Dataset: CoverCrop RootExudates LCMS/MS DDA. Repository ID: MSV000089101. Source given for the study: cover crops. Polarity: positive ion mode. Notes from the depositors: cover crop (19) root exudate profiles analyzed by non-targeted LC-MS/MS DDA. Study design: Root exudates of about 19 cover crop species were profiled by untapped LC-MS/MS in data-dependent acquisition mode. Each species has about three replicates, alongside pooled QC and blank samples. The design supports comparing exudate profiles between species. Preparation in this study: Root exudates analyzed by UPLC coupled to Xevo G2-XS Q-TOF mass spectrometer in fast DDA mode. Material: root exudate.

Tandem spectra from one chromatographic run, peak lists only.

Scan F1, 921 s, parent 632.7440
145.099,42.1 151.148,34.2 193.198,38.1
229.044,28.9 229.977,31.6 341.103,57.9
461.174,100.0 578.356,30.2 592.456,30.2
621.064,28.9

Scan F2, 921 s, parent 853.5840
115.076,8.3 133.104,8.3 277.202,7.6
459.744,12.5 537.370,13.1 561.389,7.6
769.541,9.2 814.050,11.6 814.894,7.3
853.573,100.0

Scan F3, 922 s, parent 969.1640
465.334,4.4 508.295,5.1 523.406,6.6
760.565,3.8 803.651,4.6 818.496,4.2
829.899,7.3 833.556,3.8 937.271,5.9
969.158,100.0

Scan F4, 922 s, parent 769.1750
102.068,22.7 219.109,15.9 662.766,14.2
682.590,15.3 701.449,22.2 728.160,18.2
728.942,28.4 746.453,14.2 746.490,23.3
769.178,100.0

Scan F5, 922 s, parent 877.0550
131.113,81.1 349.233,83.8 429.083,70.3
511.234,97.3 648.436,89.2 728.990,64.9
745.848,100.0 765.176,73.0 833.558,70.3
849.609,64.9

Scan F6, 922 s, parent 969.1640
493.874,4.3 648.447,4.0 811.601,4.3
816.611,3.8 821.050,7.6 854.602,4.3
857.970,7.9 885.069,5.0 906.611,6.8
969.164,100.0

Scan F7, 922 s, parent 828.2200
173.075,12.4 256.942,14.1 429.118,22.4
501.070,14.7 530.465,14.1 682.139,23.0
743.586,15.3 754.553,14.1 799.513,14.7
828.214,100.0

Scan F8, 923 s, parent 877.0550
157.098,42.7 177.095,41.2 222.147,66.2
367.269,35.3 467.257,53.0 530.698,48.5
575.381,38.2 742.532,38.2 773.643,100.0
785.544,53.0

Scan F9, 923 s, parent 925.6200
266.187,42.6 531.348,14.5 615.106,31.6
682.126,12.3 707.437,13.6 712.146,13.6
735.623,11.9 755.861,21.1 807.763,12.7
925.629,100.0

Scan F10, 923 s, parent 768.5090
375.319,25.9 378.232,19.6 498.330,18.8
527.469,23.5 551.244,28.2 578.362,20.4
697.151,23.5 710.034,36.0 730.572,19.6
768.507,100.0

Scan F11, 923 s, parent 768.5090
215.999,49.2 286.867,88.9 385.233,39.7
514.324,100.0 546.213,52.4 577.857,41.3
663.502,68.2 692.945,73.0 737.975,41.3
750.173,90.5

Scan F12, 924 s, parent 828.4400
269.032,58.5 309.174,52.8 398.108,45.3
431.280,58.5 495.328,88.7 520.228,52.8
626.662,47.2 667.454,54.7 786.067,64.1
803.526,100.0
